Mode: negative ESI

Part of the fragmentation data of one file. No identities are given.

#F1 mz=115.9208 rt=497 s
115.9208;100
99.9258;27

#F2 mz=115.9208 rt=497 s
115.9208;100
99.9258;4

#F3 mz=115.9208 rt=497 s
115.9209;100
99.9258;4

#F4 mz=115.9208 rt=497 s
115.9209;100
99.9257;3

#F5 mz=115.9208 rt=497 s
115.9209;100
99.9258;4

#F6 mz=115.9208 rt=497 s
115.9209;100
99.9258;4

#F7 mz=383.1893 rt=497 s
383.1893;100
381.1949;4
187.9742;1
186.9707;9

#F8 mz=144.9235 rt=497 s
144.9237;6
126.9648;17
116.9299;2
115.9209;100
100.9337;10

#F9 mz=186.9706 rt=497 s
186.9707;100
95.0139;63

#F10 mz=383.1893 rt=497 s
383.1897;100
202.0788;7
116.9287;86
115.9209;26
100.9337;3
99.9259;50

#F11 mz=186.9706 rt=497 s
186.9707;45
95.0139;100

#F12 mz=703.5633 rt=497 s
703.4398;100

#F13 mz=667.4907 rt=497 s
667.4909;100
384.1913;8
383.1848;6
203.0822;6
202.0788;37

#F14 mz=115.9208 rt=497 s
115.9208;100
99.9259;3

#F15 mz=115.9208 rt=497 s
115.9209;100
99.9258;3

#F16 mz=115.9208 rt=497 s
115.9208;100
99.9258;4

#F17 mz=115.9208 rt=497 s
115.9208;100
99.9258;4

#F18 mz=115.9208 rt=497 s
115.9208;100
99.9258;4

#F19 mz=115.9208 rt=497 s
115.9209;100
99.9257;3

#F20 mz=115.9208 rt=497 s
115.9208;100
99.9257;3

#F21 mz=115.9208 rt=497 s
115.9208;100
99.9256;3

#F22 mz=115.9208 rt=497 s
115.9210;100
99.9260;4

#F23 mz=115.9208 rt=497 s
115.9209;100
99.9258;3

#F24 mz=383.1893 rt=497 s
383.1896;100
371.1890;1
353.1783;1
203.0830;1
202.0788;5
116.9286;15
115.9207;5
99.9258;8

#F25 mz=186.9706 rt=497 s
186.9709;100
95.0140;59

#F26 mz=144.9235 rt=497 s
126.9647;4
116.9294;3
115.9208;100
100.9337;4
99.9255;3

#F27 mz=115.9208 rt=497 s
115.9208;100
113.9263;5

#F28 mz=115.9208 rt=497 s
115.9208;100
99.9256;3

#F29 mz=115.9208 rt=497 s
115.9207;100
99.9257;3

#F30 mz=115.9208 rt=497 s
115.9208;100
99.9256;4

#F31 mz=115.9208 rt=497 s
115.9209;100
99.9258;3

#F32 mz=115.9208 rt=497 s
115.9208;100
99.9258;3

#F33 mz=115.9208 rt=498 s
115.9208;100
99.9258;23
72.0173;1

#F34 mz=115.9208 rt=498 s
115.9209;100
99.9258;24

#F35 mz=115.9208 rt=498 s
115.9208;100
99.9258;26

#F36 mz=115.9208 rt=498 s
115.9208;100
99.9258;29

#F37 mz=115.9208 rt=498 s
115.9207;100
99.9257;26

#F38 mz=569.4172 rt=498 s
569.4174;10
384.1916;29
383.1893;100
203.0821;10
202.0788;63
186.9707;17
145.9630;12
144.9235;27
136.8917;8
134.8947;25
116.9286;20
115.9208;66
115.0037;7
100.9337;7

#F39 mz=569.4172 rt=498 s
569.4169;4
202.0788;5
61.9884;100

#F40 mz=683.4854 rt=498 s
683.4854;15
186.9706;21
145.9236;5
144.9235;38
117.9287;3
117.9191;3
116.9209;11
115.9208;100
113.9263;5

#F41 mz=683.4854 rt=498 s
683.4853;100
202.0788;26

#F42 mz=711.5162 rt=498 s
711.5164;100

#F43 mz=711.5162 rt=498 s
711.5179;21
648.4612;100
255.2330;15
199.1703;42

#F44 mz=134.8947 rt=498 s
135.0426;1
134.9392;1
134.9219;1
134.9158;1
134.8948;100
134.8684;2

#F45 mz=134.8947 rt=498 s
135.0426;1
134.8948;100
134.8659;6

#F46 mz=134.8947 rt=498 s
135.0423;1
134.8949;100
134.8660;5

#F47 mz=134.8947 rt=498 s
135.0425;1
134.8947;100
134.8676;4

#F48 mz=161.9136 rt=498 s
161.9136;88
115.9208;100

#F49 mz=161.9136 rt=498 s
161.9136;96
115.9208;100

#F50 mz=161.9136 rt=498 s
161.9137;100
115.9208;98

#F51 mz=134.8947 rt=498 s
135.0427;1
134.9221;1
134.8949;100
134.8681;3

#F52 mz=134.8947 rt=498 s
135.0426;1
134.9218;1
134.9158;1
134.8948;100
134.8678;3

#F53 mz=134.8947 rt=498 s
135.0424;1
134.8949;100
134.8683;3

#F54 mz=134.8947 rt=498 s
135.0424;2
134.8949;100
134.8678;4

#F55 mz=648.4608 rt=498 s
383.1893;21
203.0821;17
202.0788;100
186.9707;15
161.9136;9
145.9630;24
144.9235;34
136.8917;14
134.8947;45
116.9286;14
116.9209;11
115.9208;84
115.0037;10
100.9336;9

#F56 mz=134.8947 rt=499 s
134.8947;100
132.9002;4

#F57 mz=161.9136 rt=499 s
161.9136;24
115.9209;100
61.9884;5

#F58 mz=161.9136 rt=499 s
161.9136;99
115.9208;100

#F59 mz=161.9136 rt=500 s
161.9136;21
115.9208;100
61.9884;5

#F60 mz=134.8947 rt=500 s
134.8949;100
99.9258;4
